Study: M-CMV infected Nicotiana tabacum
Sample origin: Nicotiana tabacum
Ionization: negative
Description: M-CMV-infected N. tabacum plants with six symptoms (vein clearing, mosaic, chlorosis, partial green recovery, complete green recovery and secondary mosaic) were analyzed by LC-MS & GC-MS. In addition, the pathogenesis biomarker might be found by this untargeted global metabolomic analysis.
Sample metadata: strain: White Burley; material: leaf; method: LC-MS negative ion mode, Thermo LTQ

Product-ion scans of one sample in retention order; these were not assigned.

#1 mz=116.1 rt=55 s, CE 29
96.9 | 1 / 115.9 | 100

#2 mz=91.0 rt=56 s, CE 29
70.9 | 1 / 90.8 | 100

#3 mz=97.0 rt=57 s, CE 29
52.7 | 3 / 96.7 | 100

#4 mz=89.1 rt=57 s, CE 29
70.7 | 100 / 74.9 | 29

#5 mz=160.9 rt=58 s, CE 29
72.7 | 3 / 88.7 | 3 / 96.9 | 3 / 100.9 | 9 / 112.7 | 3 / 116.7 | 100 / 130.9 | 10 / 132.8 | 8 / 143.0 | 3 / 160.9 | 4

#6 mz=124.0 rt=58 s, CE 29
61.8 | 100 / 79.5 | 81 / 91.9 | 5 / 103.8 | 7 / 104.8 | 19 / 105.8 | 6 / 123.9 | 24

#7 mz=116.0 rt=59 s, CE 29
114.8 | 41 / 115.9 | 100

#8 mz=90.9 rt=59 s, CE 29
58.9 | 1 / 71.0 | 1 / 73.1 | 1 / 90.7 | 100

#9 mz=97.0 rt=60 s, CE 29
52.7 | 100

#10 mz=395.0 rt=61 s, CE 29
153.0 | 71 / 154.0 | 4 / 240.9 | 90 / 242.1 | 6 / 315.2 | 3 / 351.0 | 100 / 352.2 | 12 / 377.1 | 6

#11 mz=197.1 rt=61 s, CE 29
79.7 | 14 / 95.8 | 4 / 96.8 | 10 / 107.8 | 4 / 136.8 | 2 / 151.8 | 100 / 153.0 | 32 / 153.8 | 5

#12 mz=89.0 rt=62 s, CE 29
70.7 | 1 / 88.7 | 100

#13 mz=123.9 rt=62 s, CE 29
61.6 | 100 / 79.6 | 68 / 91.8 | 2 / 92.8 | 4 / 103.7 | 5 / 104.9 | 14 / 105.8 | 3 / 123.8 | 35

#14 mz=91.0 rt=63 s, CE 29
71.9 | 1 / 90.7 | 100

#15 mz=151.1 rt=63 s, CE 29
99.7 | 6 / 122.1 | 1 / 132.8 | 1 / 150.9 | 100

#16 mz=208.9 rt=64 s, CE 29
190.9 | 100 / 209.0 | 97

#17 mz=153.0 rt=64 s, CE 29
50.8 | 23 / 51.7 | 51 / 99.8 | 10 / 100.9 | 6 / 108.8 | 1 / 132.9 | 1 / 152.9 | 100

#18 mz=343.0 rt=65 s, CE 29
172.8 | 3 / 190.8 | 3 / 325.1 | 79 / 343.0 | 100

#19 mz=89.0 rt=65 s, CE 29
59.9 | 1 / 70.9 | 1 / 88.8 | 100

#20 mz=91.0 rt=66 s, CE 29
89.9 | 9 / 90.8 | 100

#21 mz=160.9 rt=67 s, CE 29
58.7 | 2 / 72.7 | 6 / 82.8 | 3 / 84.8 | 2 / 88.7 | 4 / 96.9 | 3 / 98.9 | 4 / 100.8 | 13 / 112.9 | 7 / 115.0 | 4 / 116.7 | 100 / 130.8 | 14 / 132.7 | 12 / 142.8 | 5 / 160.9 | 7

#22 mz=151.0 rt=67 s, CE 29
50.5 | 1 / 88.7 | 3 / 99.9 | 19 / 100.8 | 1 / 106.4 | 1 / 108.0 | 1 / 115.0 | 1 / 118.9 | 3 / 121.9 | 3 / 122.6 | 1 / 124.0 | 1 / 131.0 | 2 / 132.0 | 4 / 132.9 | 8 / 133.9 | 1 / 150.9 | 100

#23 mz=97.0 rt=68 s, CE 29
52.7 | 3 / 96.7 | 100

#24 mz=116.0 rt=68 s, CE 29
84.9 | 1 / 95.9 | 1 / 98.0 | 1 / 115.8 | 100

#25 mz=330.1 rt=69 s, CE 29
126.7 | 2 / 151.9 | 2 / 156.9 | 4 / 159.0 | 4 / 197.8 | 3 / 226.0 | 11 / 241.8 | 5 / 270.0 | 100 / 271.0 | 12 / 286.0 | 2

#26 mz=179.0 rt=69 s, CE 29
86.8 | 5 / 88.7 | 35 / 100.9 | 3 / 106.6 | 6 / 112.9 | 10 / 118.8 | 43 / 124.9 | 5 / 130.8 | 11 / 134.8 | 100 / 142.9 | 66 / 148.9 | 13 / 159.1 | 3 / 160.2 | 6 / 161.0 | 81

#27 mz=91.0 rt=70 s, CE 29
59.9 | 1 / 61.0 | 1 / 71.0 | 1 / 71.9 | 1 / 88.9 | 1 / 90.7 | 100

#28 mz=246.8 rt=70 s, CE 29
161.1 | 38 / 202.9 | 100

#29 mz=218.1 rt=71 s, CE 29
120.9 | 100

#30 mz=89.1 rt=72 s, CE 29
87.9 | 38 / 88.8 | 100
